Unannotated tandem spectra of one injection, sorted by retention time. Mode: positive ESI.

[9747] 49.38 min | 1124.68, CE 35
994.53: 8%
995.69: 7%
1037.62: 4%
1065.65: 100%
1066.65: 99%
1096.71: 3%
1105.71: 21%
1106.76: 25%

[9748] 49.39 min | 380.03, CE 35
311.95: 100%

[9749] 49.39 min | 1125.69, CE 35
995.65: 6%
996.62: 6%
1039.70: 3%
1066.61: 100%
1067.64: 81%
1096.66: 4%
1106.67: 23%
1107.65: 22%

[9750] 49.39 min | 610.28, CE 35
195.21: 15%
365.23: 12%
368.25: 10%
397.26: 100%
398.28: 22%
436.12: 13%
448.27: 100%
449.28: 22%
577.32: 22%
578.39: 8%

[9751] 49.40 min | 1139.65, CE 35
1010.53: 4%
1053.64: 3%
1081.00: 8%
1081.62: 100%
1121.62: 42%

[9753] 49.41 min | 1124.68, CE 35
994.64: 4%
995.59: 8%
1038.67: 4%
1065.62: 45%
1066.64: 100%
1096.65: 4%
1105.65: 10%
1106.64: 26%

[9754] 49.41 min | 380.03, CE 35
311.99: 100%

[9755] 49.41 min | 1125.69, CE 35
995.60: 6%
996.61: 6%
1038.59: 4%
1039.73: 4%
1066.65: 96%
1067.63: 100%
1097.66: 5%
1106.64: 22%
1107.71: 28%

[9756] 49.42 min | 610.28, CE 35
195.12: 15%
365.21: 12%
368.31: 12%
397.27: 100%
398.39: 26%
436.18: 14%
448.20: 100%
449.24: 25%
577.31: 21%
578.32: 9%

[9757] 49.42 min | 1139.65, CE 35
1010.51: 4%
1081.60: 100%
1121.62: 39%

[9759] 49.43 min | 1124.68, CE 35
994.53: 9%
995.62: 6%
1038.61: 3%
1065.68: 100%
1066.66: 85%
1095.61: 4%
1096.69: 4%
1105.66: 23%
1106.62: 23%

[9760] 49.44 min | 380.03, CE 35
311.95: 100%

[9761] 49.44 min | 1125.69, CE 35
995.65: 5%
996.65: 6%
1038.57: 4%
1066.59: 76%
1067.61: 100%
1096.67: 3%
1097.79: 4%
1106.69: 17%
1107.68: 24%

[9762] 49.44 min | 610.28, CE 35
195.10: 15%
365.28: 11%
368.22: 12%
397.25: 96%
398.30: 28%
436.15: 13%
448.22: 100%
449.22: 26%
577.28: 20%
578.36: 10%

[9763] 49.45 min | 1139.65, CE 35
1010.66: 5%
1053.59: 3%
1081.62: 100%
1121.64: 39%

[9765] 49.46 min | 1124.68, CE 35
994.61: 8%
995.66: 6%
1038.64: 3%
1065.68: 100%
1066.67: 83%
1095.57: 4%
1096.65: 3%
1105.67: 24%
1106.65: 21%

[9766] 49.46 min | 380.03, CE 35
311.96: 100%

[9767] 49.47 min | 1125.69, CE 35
995.68: 6%
996.68: 7%
1038.61: 4%
1039.64: 3%
1066.05: 16%
1066.78: 83%
1067.70: 100%
1097.67: 4%
1106.62: 16%
1107.64: 29%

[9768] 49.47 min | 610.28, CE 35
195.15: 18%
365.21: 10%
368.16: 13%
397.28: 95%
398.26: 30%
436.18: 13%
448.21: 100%
449.22: 31%
577.29: 24%
578.42: 11%

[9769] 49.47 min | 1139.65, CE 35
1010.61: 4%
1081.56: 100%
1121.61: 41%

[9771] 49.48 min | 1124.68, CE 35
994.62: 7%
995.66: 6%
1038.68: 4%
1065.72: 100%
1066.63: 97%
1095.64: 4%
1096.64: 4%
1105.71: 22%
1106.65: 23%

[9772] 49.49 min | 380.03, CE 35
311.90: 100%

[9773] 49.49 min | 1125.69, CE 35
995.58: 7%
996.59: 7%
1038.71: 4%
1066.08: 13%
1066.73: 83%
1067.64: 100%
1096.60: 4%
1097.69: 4%
1106.72: 23%
1107.68: 26%

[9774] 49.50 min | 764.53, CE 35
335.33: 9%
401.27: 7%
567.48: 10%
585.38: 100%
622.39: 8%
623.36: 7%
651.74: 8%
652.57: 13%
729.41: 15%
746.46: 14%

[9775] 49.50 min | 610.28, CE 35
195.21: 15%
236.22: 8%
365.23: 11%
368.19: 10%
397.27: 93%
398.36: 26%
436.16: 13%
448.21: 100%
449.31: 24%
577.31: 23%

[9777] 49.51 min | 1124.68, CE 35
994.53: 3%
995.59: 7%
1038.58: 4%
1065.66: 42%
1066.65: 100%
1096.69: 3%
1105.79: 11%
1106.70: 24%

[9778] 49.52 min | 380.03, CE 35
311.95: 100%

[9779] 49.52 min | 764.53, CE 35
335.32: 19%
345.39: 8%
567.50: 19%
585.46: 100%
622.32: 9%
651.61: 17%
652.58: 24%
729.27: 18%
745.24: 10%
746.33: 25%

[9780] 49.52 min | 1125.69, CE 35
995.62: 7%
996.65: 7%
1038.73: 5%
1039.71: 4%
1066.54: 99%
1067.61: 100%
1096.69: 3%
1097.69: 4%
1106.63: 23%
1107.68: 23%

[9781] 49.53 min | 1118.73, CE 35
736.28: 35%
910.88: 16%
914.59: 24%
962.50: 25%
1008.41: 26%
1013.54: 23%
1023.67: 16%
1091.01: 15%
1091.69: 100%
1101.78: 28%

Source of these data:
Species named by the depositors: Brassica oleracea var. capitata
MS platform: LTQ-FT (Thermo Fisher Scientific)
Run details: tissue: leaf; organism: Brassica oleracea var. capitata; cultivar: YR Seisyun
Title: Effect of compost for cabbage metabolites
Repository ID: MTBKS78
